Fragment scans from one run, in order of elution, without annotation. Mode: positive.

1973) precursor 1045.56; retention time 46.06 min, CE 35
strong (>30%): 1001.69 1015.63 1027.05 1027.68 1028.58
medium (5-30%): 521.33 698.20 741.41 758.49 827.35 828.61 845.56 931.63 983.55 997.58 1000.99 1009.68 1010.62 1011.61
weak (<5%): 383.23 391.16 408.20 434.19 489.38 520.68 539.14 566.35 573.29 634.31 766.64 810.33 871.08 967.74 985.61 998.56 1016.60

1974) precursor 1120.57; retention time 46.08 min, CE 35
strong (>30%): 1007.56 1092.70 1102.55 1103.51
medium (5-30%): 551.33 664.40 765.46 775.46 779.41 793.46 860.53 878.39 889.73 890.63 892.52 893.52 906.46 934.70 973.58 989.47 990.52 991.47 1006.88 1021.66 1074.84 1075.64 1076.69 1084.61 1085.57 1092.03 1101.49
weak (<5%): 778.34 861.36 1086.77 1098.27 1107.34

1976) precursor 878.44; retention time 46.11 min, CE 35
strong (>30%): 765.44 850.43 860.43 861.49
medium (5-30%): 551.26 579.26 650.40 651.43 664.33 692.47 747.45 748.41 749.47 761.39 762.54 763.50 764.65 779.42 832.68 833.56 842.57 843.47
weak (<5%): 438.23 480.43 534.26 536.42 591.23 647.51 648.46 666.38 733.38 741.46 744.40 746.48 834.56 859.18

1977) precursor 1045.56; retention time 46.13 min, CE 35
strong (>30%): 1015.60 1027.54 1028.69
medium (5-30%): 521.32 741.46 758.46 997.66 1000.67 1001.63 1009.65 1010.56
weak (<5%): 391.20 408.05 452.43 479.96 503.23 504.34 539.29 573.32 584.43 634.54 652.30 680.63 698.28 701.64 723.37 810.48 827.50 828.61 845.44 854.45 871.36 932.48 983.44 1011.50 1014.47

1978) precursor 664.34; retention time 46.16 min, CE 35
strong (>30%): 636.44 646.40 647.36
medium (5-30%): 252.05 347.15 365.27 478.34 533.26 551.20 619.41 620.40 628.23 629.33 645.76
weak (<5%): 324.27 341.27 437.29 438.27 454.37 476.18 516.24 527.35 534.20 535.41 537.38 549.78 550.54 569.99 571.07 599.85 602.20 603.41 618.48 634.33 643.78 644.92

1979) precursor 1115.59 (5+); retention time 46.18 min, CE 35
strong (>30%): 1045.60 1056.40 1099.15 1099.88 1103.48 1175.40 1201.69 1229.32
medium (5-30%): 845.42 932.59 942.91 951.05 951.81 959.18 964.15 964.79 1043.77 1052.90 1095.06 1102.86 1159.48 1185.68 1199.92 1200.62 1212.98 1224.96 1228.66 1241.16 1256.63 1257.40 1266.66 1285.18 1286.01 1343.80 1445.58 1446.47

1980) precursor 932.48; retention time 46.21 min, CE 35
strong (>30%): 888.52 902.55 913.93 914.63 915.54
medium (5-30%): 521.47 590.38 698.49 723.33 741.41 758.46 827.60 853.77 867.60 879.39 880.34 884.46 885.72 895.92 896.60 897.59 898.62 901.37 903.58 909.38 910.36 911.17 913.10 917.41 918.55
weak (<5%): 391.25 539.30 836.73 877.33 900.61 920.45

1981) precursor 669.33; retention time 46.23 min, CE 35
strong (>30%): 597.45 652.41
medium (5-30%): 327.24 343.20 466.34 530.41 553.34 554.43 571.31 624.37 627.39 633.14 634.30 635.30 639.41 641.52 650.52 651.41
weak (<5%): 315.14 326.13 394.38 423.23 440.56 441.33 457.34 458.31 478.02 555.42 567.30 581.40 607.47 609.44 610.51 623.47 625.34 640.82

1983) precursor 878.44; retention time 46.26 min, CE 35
strong (>30%): 765.41 850.53 860.62 861.51
medium (5-30%): 480.25 551.28 579.50 650.48 651.47 664.31 666.29 692.33 747.44 748.38 749.44 761.39 762.41 763.46 764.80 779.47 832.57 833.49 842.64 843.51 849.90 859.71
weak (<5%): 536.40 633.39 647.37 648.39 731.44 733.46 741.39 744.38 746.41 834.55

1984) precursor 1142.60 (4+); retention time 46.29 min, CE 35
strong (>30%): 958.74 1045.51 1126.71 1201.72 1437.69
medium (5-30%): 758.55 836.57 845.53 932.56 950.97 952.87 959.48 998.69 1008.89 1046.73 1110.70 1112.76 1122.31 1124.65 1125.51 1170.00 1175.29 1202.76 1213.30 1250.96 1258.41 1259.09 1332.36 1338.09 1380.49 1429.09 1438.58 1439.61 1448.89 1676.73 1694.81

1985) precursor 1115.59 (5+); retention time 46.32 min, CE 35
strong (>30%): 932.47 1056.27 1099.33 1100.11 1103.44
medium (5-30%): 836.58 845.38 933.64 943.00 951.33 958.92 959.87 964.51 1045.56 1093.95 1094.90 1098.03 1102.79 1175.20 1176.08 1184.55 1185.65 1200.46 1201.68 1208.97 1210.11 1213.18 1224.70 1228.66 1229.46 1256.84 1257.57 1269.69 1285.48 1335.13 1343.70

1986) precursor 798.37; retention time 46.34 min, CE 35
strong (>30%): 669.37
medium (5-30%): 753.47 770.41 780.25 781.39
weak (<5%): 343.21 571.40 597.39 651.38 683.56 726.53 751.59 752.55 763.38

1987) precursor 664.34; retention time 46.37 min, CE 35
strong (>30%): 636.46 646.45 647.39
medium (5-30%): 365.37 533.24 550.04 551.38 618.20 619.36 628.73 629.37 635.81 645.51
weak (<5%): 252.12 324.27 347.20 409.42 437.19 438.25 454.46 478.31 490.32 516.13 517.37 527.34 534.06 535.20 569.92 571.06 600.44 601.50 611.04 620.40 627.80 642.72 654.62

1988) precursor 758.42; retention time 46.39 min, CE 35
strong (>30%): 714.43 740.00 740.75 741.53
medium (5-30%): 252.13 270.04 359.28 365.26 383.41 434.19 462.43 479.19 480.25 497.38 521.49 548.31 549.42 566.31 567.32 572.39 584.23 590.25 601.32 602.33 661.51 680.43 696.55 698.56 706.37 722.44 723.48 724.59 728.26
weak (<5%): 436.28 697.65 710.46

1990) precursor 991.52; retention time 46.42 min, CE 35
strong (>30%): 877.68 878.57 963.58 972.72 973.57 974.48
medium (5-30%): 551.37 648.06 649.43 664.52 666.36 692.41 746.50 747.48 752.31 761.31 763.45 764.53 765.43 777.47 779.43 788.50 805.61 843.17 859.67 860.50 861.55 862.51 876.60 892.48 944.94 946.53 947.67 955.44 956.45 962.66

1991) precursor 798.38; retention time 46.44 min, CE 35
strong (>30%): 669.37
medium (5-30%): 770.39 779.62 780.45 781.47
weak (<5%): 343.26 456.21 597.42 651.27 652.31 683.56 726.43 738.48 751.64 752.62 753.52 762.07 763.25

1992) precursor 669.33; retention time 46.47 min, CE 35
strong (>30%): 343.20 597.37 652.29
medium (5-30%): 327.23 458.27 466.32 553.30 554.40 571.36 624.33 627.31 634.46 635.38 639.48 641.52 650.66 651.41
weak (<5%): 315.13 326.12 394.27 441.32 449.08 457.44 478.13 483.35 495.01 496.23 555.35 567.44 581.38 606.36 607.33 609.42 610.35 625.28 633.06

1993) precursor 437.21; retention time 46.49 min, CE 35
strong (>30%): 249.13 267.06 409.24 419.26
medium (5-30%): 156.09 206.01 221.12 251.20 264.20 290.17 324.19 352.12 391.17 392.31 418.63 420.24
weak (<5%): 176.04 178.19 204.05 223.10 263.17 300.19 306.22 323.50 336.26 342.91 393.19 401.08 402.10 416.99 436.97

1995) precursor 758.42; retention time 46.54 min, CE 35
strong (>30%): 714.48 740.54 741.49
medium (5-30%): 262.05 269.93 337.22 355.13 359.16 365.21 383.12 433.97 479.47 480.27 489.31 497.41 521.43 549.15 566.37 567.46 584.23 590.35 601.29 663.22 680.42 681.52 696.42 697.57 698.43 722.37 723.35 724.31 728.45 739.66
weak (<5%): 252.06 548.14 661.42

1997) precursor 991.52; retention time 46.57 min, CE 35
strong (>30%): 878.52 963.66 972.79 973.62 974.60
medium (5-30%): 480.23 551.35 648.46 649.47 663.95 664.57 692.40 761.53 763.46 764.40 765.37 777.37 779.42 805.58 860.49 861.56 862.48 874.47 876.49 877.62 892.39 945.74 946.55 947.67 955.59 956.48 962.96
weak (<5%): 438.34 550.41 850.66 859.60

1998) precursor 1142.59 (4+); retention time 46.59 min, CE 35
strong (>30%): 758.54 836.79 839.25 932.50 958.92 1045.59 1201.63 1213.28 1258.99 1288.92 1429.02 1437.64 1438.38
medium (5-30%): 845.50 951.15 998.69 1046.68 1076.19 1084.55 1110.96 1116.52 1126.49 1127.46 1169.58 1175.58 1202.76 1236.25 1251.23 1265.56 1271.21 1334.86 1439.00 1440.09 1448.97 1539.67 1557.55

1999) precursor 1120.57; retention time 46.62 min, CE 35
strong (>30%): 1007.59 1092.68 1102.54 1103.59
medium (5-30%): 662.42 664.37 761.21 765.42 779.54 793.43 821.65 860.54 861.51 878.41 892.55 893.42 906.62 959.30 965.04 973.48 986.50 989.53 990.60 991.57 1005.68 1006.81 1021.54 1074.47 1075.55 1084.47 1085.54 1091.90 1097.61 1098.67 1101.56 1106.61

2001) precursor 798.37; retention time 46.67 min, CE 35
strong (>30%): 669.40
medium (5-30%): 770.43 780.30 781.37
weak (<5%): 343.28 456.36 651.35 652.34 726.47 738.63 753.50 763.49

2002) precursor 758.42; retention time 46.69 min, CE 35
strong (>30%): 714.64 740.44 741.43
medium (5-30%): 252.11 270.14 359.12 365.23 383.21 434.11 480.32 489.25 497.22 549.35 566.40 567.34 590.34 601.47 602.53 661.49 663.55 680.44 681.48 696.44 697.38 698.42 713.98 722.60 723.53 728.32 739.24
weak (<5%): 573.41 584.40 627.70 706.40 710.53 721.83

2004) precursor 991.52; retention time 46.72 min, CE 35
strong (>30%): 878.48 963.54 972.79 973.67 974.58
medium (5-30%): 480.43 551.40 639.59 648.28 649.28 664.46 692.43 760.60 761.49 763.38 764.49 765.51 777.49 779.55 787.94 805.63 853.80 860.49 861.55 862.64 875.55 876.49 877.67 892.47 928.90 945.68 946.58 947.59 955.52 956.43 962.59

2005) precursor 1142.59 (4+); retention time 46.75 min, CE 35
strong (>30%): 836.75 932.52 951.35 1045.57 1201.70 1437.29 1438.09
medium (5-30%): 758.44 952.57 958.40 959.10 998.57 1110.41 1111.23 1112.89 1126.49 1127.32 1175.40 1207.20 1212.87 1213.59 1250.90 1251.53 1258.52 1289.01 1326.01 1331.98 1337.64 1428.68 1429.59 1439.13 1440.17 1449.01 1557.65 1676.87 1695.60

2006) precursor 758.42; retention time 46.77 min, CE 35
strong (>30%): 714.38 740.42 741.36
medium (5-30%): 252.17 359.12 365.21 434.25 479.32 480.39 497.49 549.39 566.33 567.30 584.39 601.39 602.53 663.60 680.25 681.32 696.39 697.67 698.47 710.44 721.54 722.45 723.58 728.48 739.66
weak (<5%): 452.05 462.25 489.52 521.41 548.14 573.48 661.24 689.57

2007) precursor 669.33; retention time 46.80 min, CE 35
strong (>30%): 597.36 652.38
medium (5-30%): 326.35 327.13 343.21 466.28 553.20 554.39 571.35 624.44 627.28 634.34 635.43 639.34 641.41 650.56 651.43
weak (<5%): 315.26 441.23 457.39 458.34 477.97 483.18 513.02 530.27 538.48 555.35 567.40 575.01 606.16 607.21 609.47 610.38 625.48 633.16 640.64

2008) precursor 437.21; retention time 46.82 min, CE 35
strong (>30%): 249.06 267.15 409.29 419.16
medium (5-30%): 156.07 221.06 251.11 290.12 324.12 352.08 391.16 392.19 401.17 420.18
weak (<5%): 176.11 178.22 204.22 206.09 223.14 263.24 264.16 306.14 319.07 323.06 336.23 342.86 373.17 375.16 393.08 402.09 436.93

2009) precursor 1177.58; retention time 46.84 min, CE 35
strong (>30%): 878.44 1064.61 1149.54 1158.90 1159.70 1160.79
medium (5-30%): 579.41 591.24 664.36 761.29 779.42 850.33 860.48 861.49 935.58 950.72 963.69 973.58 991.61 1007.58 1046.49 1047.49 1048.47 1063.96 1078.64 1102.63 1105.75 1131.90 1132.67 1133.81 1141.01 1141.72 1142.81 1150.53 1155.71 1157.78

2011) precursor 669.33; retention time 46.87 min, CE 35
strong (>30%): 597.38 652.44
medium (5-30%): 326.36 327.24 343.31 465.78 466.45 530.40 553.40 554.42 571.34 623.94 624.78 635.33 639.35 641.45 650.82 651.57
weak (<5%): 315.29 394.52 457.28 458.36 478.24 483.37 495.01 555.34 567.53 581.60 607.39 609.35 610.32 625.59 627.39 633.27 634.32 640.85

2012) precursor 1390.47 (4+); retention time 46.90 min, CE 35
strong (>30%): 932.48 951.38 1045.65 1201.53 1202.47 1316.35 1334.57 1343.55 1344.38 1428.80 1437.79 1438.46 1474.99 1480.46 1481.26 1505.68 1506.64 1518.28 1523.73 1555.78 1556.70 1561.31 1562.14 1588.61 1594.36 1595.14 1627.02 1633.23 1670.23 1708.85 1829.82
medium (5-30%): 845.43 1120.52 1315.68 1372.55 1572.31

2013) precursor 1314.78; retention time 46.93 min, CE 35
strong (>30%): 1254.80 1270.81 1296.82 1297.86
medium (5-30%): 539.21 557.44 725.41 758.55 808.60 826.64 845.61 921.75 939.71 1053.64 1122.65 1140.79 1157.56 1158.61 1217.21 1236.79 1237.80 1249.96 1252.84 1253.87 1269.70 1278.79 1279.73 1284.86 1295.87
weak (<5%): 652.27 741.57 827.63 1140.07 1261.75 1266.69 1267.84

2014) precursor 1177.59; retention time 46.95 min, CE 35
strong (>30%): 878.47 1064.44 1149.62 1159.52 1160.58
medium (5-30%): 551.37 664.42 765.33 779.67 832.40 850.43 860.52 935.47 946.48 950.48 963.69 973.51 991.59 1030.38 1036.67 1045.76 1046.73 1047.62 1048.62 1060.47 1061.51 1078.62 1102.51 1131.91 1132.78 1133.73 1138.95 1142.44 1148.94 1158.03 1161.59

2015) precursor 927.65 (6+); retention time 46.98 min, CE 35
strong (>30%): 758.47 780.01 858.58 899.99 903.89 908.76 909.68 910.71 968.32 1110.61 1138.16 1144.36 1196.61 1201.19
medium (5-30%): 379.88 714.47 812.79 853.81 854.48 881.82 882.54 906.89 911.48 912.62 957.30 972.78 991.01 996.68 1000.95 1008.55 1009.38 1033.69 1129.57 1157.63 1179.25 1192.51

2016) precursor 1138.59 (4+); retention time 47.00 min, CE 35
strong (>30%): 1109.64 1119.55 1120.64
medium (5-30%): 753.62 758.51 786.55 836.72 878.57 899.67 932.63 951.31 952.70 1024.59 1025.70 1045.57 1052.85 1063.47 1067.00 1075.59 1091.60 1093.57 1094.45 1100.75 1110.88 1122.62 1201.72 1206.91 1326.08 1332.06 1334.58 1343.26 1344.04 1375.00 1428.82 1437.23 1437.99

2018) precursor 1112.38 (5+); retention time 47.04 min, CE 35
strong (>30%): 959.11 1052.94 1053.67 1171.70 1196.25 1201.97 1225.22 1253.10 1282.18 1343.41 1438.18
medium (5-30%): 932.65 951.34 952.24 953.33 1008.90 1045.71 1046.72 1143.73 1167.30 1168.08 1170.69 1192.32 1201.18 1202.81 1213.23 1220.63 1251.44 1253.97 1259.05 1331.63 1335.38 1338.25 1344.25 1437.32 1439.08

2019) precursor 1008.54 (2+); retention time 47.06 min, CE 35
strong (>30%): 836.76 932.49 951.03 951.74 971.59 1045.67 1201.66
medium (5-30%): 601.42 658.16 714.63 758.51 780.10 827.56 845.51 894.12 933.58 942.46 943.35 970.96 972.62 976.09 976.86 990.50 991.45 992.37 1046.69 1084.57 1085.69 1153.55 1171.52 1202.68 1240.57 1258.54 1314.78 1315.82 1427.81

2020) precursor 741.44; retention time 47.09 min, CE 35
strong (>30%): 723.64 724.47
medium (5-30%): 386.23 453.31 471.27 497.36 514.20 531.50 567.38 584.40 585.45 664.47 681.49 706.54 707.45 722.66
weak (<5%): 339.25 369.23 403.32 435.34 436.22 454.37 463.26 480.28 533.43 550.33 568.45 627.59 644.31 663.41 680.63 689.52 690.55 696.47 709.20 712.54

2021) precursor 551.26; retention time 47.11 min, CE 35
strong (>30%): 523.30 533.40 534.29
medium (5-30%): 252.08 347.30 363.18 437.23 438.19 506.34 515.43 516.31 522.67 532.56
weak (<5%): 234.17 235.08 249.11 267.06 306.11 324.35 346.56 365.28 381.25 409.42 414.22 419.23 422.27 466.29 480.35 505.34 507.34

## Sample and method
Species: Homo sapiens
Mass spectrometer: Thermo LTQ XL
Method: gel loaded with 175ug_Peptide
Material: sweat
Treatment: exercise on treadmill
Fraction: gel slice 6
This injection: chromatography: Reversed phase; Easy-Spray PepMap 50µm x 150µm, 100Å, 2µm
Study: The in-gel proteomic characterization of exercise-induced sweat - (part III)
